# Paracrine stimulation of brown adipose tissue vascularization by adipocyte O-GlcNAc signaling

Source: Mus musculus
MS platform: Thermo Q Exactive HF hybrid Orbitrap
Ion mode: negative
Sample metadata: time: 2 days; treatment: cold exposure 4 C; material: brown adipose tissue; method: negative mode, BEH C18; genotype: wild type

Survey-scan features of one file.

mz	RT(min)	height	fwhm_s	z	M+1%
435.1142	8.63	2.0e4	3	-	-
277.1572	8.63	1.9e4	3	-	-
467.1248	8.63	1.9e4	3	-	-
490.3579	8.63	1.7e4	2	-	-
287.1831	8.63	1.7e4	3	-	-
293.1942	8.63	1.7e4	3	-	-
325.1422	8.63	1.6e4	2	-	-
360.2562	8.63	1.6e4	3	-	-
394.1458	8.63	1.6e4	3	-	-
221.1546	8.64	1.1e5	3	1	13
350.2279	8.64	1.6e4	5	-	-
306.2203	8.64	1.6e4	2	-	-
360.2310	8.64	1.3e4	4	-	-
177.1649	8.65	2.8e5	3	1	12
289.1418	8.65	3.4e4	3	-	-
580.3257	8.65	1.4e4	4	-	-
306.1321	8.65	1.4e4	3	-	-
338.2337	8.65	1.4e4	4	-	-
356.2442	8.66	4.5e4	4	1	27
459.2021	8.66	3.9e4	3	-	-
346.2153	8.66	2.7e4	4	-	-
247.1701	8.67	8.1e4	3	1	14
358.2598	8.67	7.8e4	4	1	20
197.1547	8.67	6.9e4	5	1	13
348.2310	8.67	4.0e4	4	1	15
492.2727	8.67	2.7e4	4	-	-
449.1734	8.67	2.6e4	3	-	-
265.1417	8.67	1.6e4	3	-	-
508.2676	8.67	1.5e4	3	-	-
387.2863	8.68	2.5e4	3	-	-
305.9430	8.68	1.6e4	39	-	-
318.9165	8.68	1.6e4	11	-	-
300.2000	8.68	1.4e4	3	-	-
360.2755	8.69	2.2e5	3	1	20
350.2467	8.69	1.2e5	3	1	18
324.2180	8.69	1.1e5	3	1	17
360.1946	8.69	5.2e4	3	-	-
370.2235	8.69	4.4e4	3	-	-
377.2656	8.69	3.7e4	4	-	-
340.2492	8.69	3.2e4	4	-	-
330.2205	8.69	1.9e4	4	-	-
396.9329	8.69	1.9e4	12	-	-
232.9866	8.69	1.7e4	38	-	-
257.2120	8.69	1.7e4	4	-	-
362.1916	8.69	1.6e4	2	-	-
271.2276	8.69	3.1e5	6	1	17
238.9315	8.69	3.9e4	38	-	-
339.2151	8.69	2.1e4	3	-	-
387.2133	8.69	1.8e4	2	-	-
306.9189	8.70	2.8e4	37	-	-
332.1901	8.70	2.3e4	3	-	-
170.9443	8.70	2.1e4	66	-	-
363.2539	8.70	1.6e4	3	-	-
328.2048	8.70	1.4e4	3	-	-
333.9379	8.70	1.4e4	38	-	-
269.2119	8.72	1.7e5	4	1	16
312.2543	8.72	3.8e4	3	-	-
540.2720	8.72	2.7e4	7	-	-
315.2540	8.73	2.8e5	3	1	19
337.2383	8.73	7.3e4	5	1	19
344.1998	8.73	1.8e4	4	-	-
369.2644	8.73	1.8e4	4	-	-
354.2285	8.73	1.5e4	3	-	-
256.2280	8.74	2.4e5	3	1	15
351.2540	8.74	3.1e4	3	-	-
341.2058	8.74	2.7e4	3	-	-
392.2028	8.74	2.3e4	3	-	-
303.1635	8.74	2.3e4	3	-	-
372.2389	8.74	1.5e4	4	-	-
385.1995	8.75	2.0e5	3	1	23
402.1897	8.75	8.4e4	3	-	-
453.1868	8.75	5.8e4	3	1	24
375.1708	8.75	3.3e4	3	-	-
353.1888	8.75	3.1e4	3	-	-
79.3044	8.75	2.6e4	3	-	-
521.1735	8.75	2.3e4	3	-	-
299.2014	8.75	1.5e4	3	-	-
309.1528	8.76	7.2e4	16	-	-
361.1995	8.77	3.0e4	4	-	-
332.1899	8.77	2.9e4	3	-	-
356.1900	8.77	2.3e4	2	-	-
429.1869	8.77	1.5e4	2	-	-
459.2021	8.78	3.5e4	5	1	32
340.2492	8.78	2.7e4	4	-	-
405.0681	8.78	1.9e4	2	-	-
115.9966	8.78	1.8e4	40	-	-
501.1337	8.79	1.6e5	4	1	29
368.1876	8.79	8.1e4	3	-	-
179.1806	8.79	4.4e4	3	-	-
391.2881	8.79	2.0e4	14	-	-
177.1649	8.79	1.7e4	3	-	-
564.1305	8.79	1.4e4	3	-	-
300.2001	8.80	2.1e5	3	1	14
436.1749	8.80	2.7e4	3	-	-
385.1777	8.80	2.7e4	3	-	-
223.1702	8.80	2.4e4	3	-	-
452.2585	8.80	2.3e4	3	-	-
345.1682	8.82	5.8e4	7	1	20
403.1713	8.83	1.4e5	3	-	-
325.1550	8.83	7.8e4	3	-	-
303.1729	8.83	3.8e4	3	-	-
556.3260	8.83	2.3e4	3	-	-
413.1555	8.83	1.5e4	8	-	-
96.9601	8.84	4.2e4	182	-	-
323.1064	8.84	3.5e4	3	-	-
401.1224	8.84	2.8e4	3	-	-
326.1795	8.84	2.4e4	3	-	-
350.1254	8.85	1.6e5	3	1	13
333.1352	8.85	1.5e5	3	1	16
380.2053	8.85	7.2e4	3	-	-
353.1863	8.85	4.2e4	3	-	-
292.2282	8.85	1.5e4	3	-	-
363.2152	8.86	3.2e5	4	1	21
379.2100	8.86	1.8e5	3	1	19
362.1584	8.86	1.2e5	6	1	18
331.2043	8.86	9.8e4	3	1	22
431.2024	8.86	9.8e4	4	1	17
347.1993	8.86	8.0e4	3	-	-
73.8083	8.86	7.7e4	4	-	-
339.2346	8.86	6.1e4	3	-	-
447.1971	8.86	5.1e4	3	1	22
396.2001	8.86	4.8e4	3	1	22
339.2151	8.86	3.6e4	5	-	-
73.3044	8.86	3.4e4	3	-	-
369.1813	8.86	3.4e4	3	-	-
615.3710	8.86	3.2e4	3	-	-
349.1963	8.86	2.6e4	3	-	-
73.8089	8.86	2.2e4	3	-	-
585.2897	8.86	2.2e4	3	-	-
683.3601	8.86	1.6e4	3	-	-
421.1740	8.86	1.5e4	3	-	-
74.0591	8.86	1.4e4	3	-	-
338.2396	8.86	1.4e4	6	-	-
355.1115	8.87	1.5e5	4	1	18
74.2895	8.87	1.2e5	4	-	-
617.2964	8.87	1.0e5	3	1	31
183.0103	8.87	5.4e4	4	-	-
74.2902	8.87	3.3e4	4	-	-
499.1893	8.87	3.3e4	4	-	-
595.3132	8.87	2.8e4	3	-	-
491.0859	8.87	2.5e4	6	-	-
74.5404	8.87	2.1e4	4	-	-
294.8840	8.87	2.0e4	3	-	-
381.1140	8.87	1.9e4	4	-	-
349.1666	8.87	1.4e4	4	-	-
433.1276	8.88	2.0e5	5	1	21
501.1145	8.88	8.4e4	4	1	19
255.1964	8.88	6.4e4	6	-	-
423.0987	8.88	3.6e4	5	-	-
296.8059	8.88	3.2e4	5	-	-
183.0125	8.88	2.7e4	4	-	-
297.5023	8.88	2.3e4	3	-	-
287.2228	8.88	2.2e4	4	-	-
685.2849	8.88	2.1e4	3	1	35
450.1177	8.88	2.1e4	4	-	-
409.1663	8.88	1.4e4	4	-	-
527.3150	8.89	1.6e5	3	1	26
313.2383	8.89	3.7e4	4	-	-
270.2153	8.89	2.8e4	7	-	-
473.1200	8.89	2.7e4	4	-	-
569.1028	8.89	2.5e4	6	-	-
624.4315	8.89	2.0e4	3	-	-
312.9708	8.89	1.4e4	3	-	-
362.2466	8.90	2.3e5	4	1	17
340.2492	8.90	2.2e5	4	1	21
122.0248	8.90	1.2e5	107	-	-
372.2754	8.90	1.1e5	4	1	20
389.2656	8.90	2.3e4	3	-	-
541.1066	8.90	1.7e4	5	-	-
497.1667	8.91	1.6e4	11	-	-
540.2721	8.92	2.1e4	5	-	-
319.1911	8.92	1.6e4	10	-	-
284.2228	8.92	1.5e4	4	-	-
337.2382	8.93	3.3e4	7	-	-
257.1311	8.93	1.8e4	3	-	-
328.1740	8.94	2.3e5	3	1	13
391.2851	8.94	1.4e5	3	1	26
379.1713	8.94	1.1e5	3	1	16
301.1549	8.94	6.5e4	3	-	-
447.1585	8.94	3.9e4	3	-	-
315.1983	8.94	2.1e4	3	-	-
459.2723	8.94	2.0e4	3	-	-
437.2904	8.94	1.8e4	3	-	-
303.1522	8.94	1.6e4	3	-	-
375.2464	8.94	1.4e4	3	-	-
332.2361	8.95	3.3e5	3	1	17
386.2718	8.95	1.1e5	3	1	22
376.2430	8.95	5.7e4	4	1	17
330.2204	8.95	3.9e4	3	-	-
358.2056	8.95	3.4e4	3	-	-
403.2621	8.95	2.8e4	3	-	-
385.2754	8.95	2.4e4	3	-	-
340.2663	8.95	1.8e4	3	-	-
485.3267	8.96	2.6e4	3	-	-
331.2281	8.96	2.4e4	3	-	-
379.2101	8.98	9.2e4	3	-	-
447.1974	8.98	3.8e4	3	-	-
278.9240	8.98	2.5e4	14	-	-
515.1839	8.98	2.1e4	6	-	-
326.2158	8.98	2.1e4	3	-	-
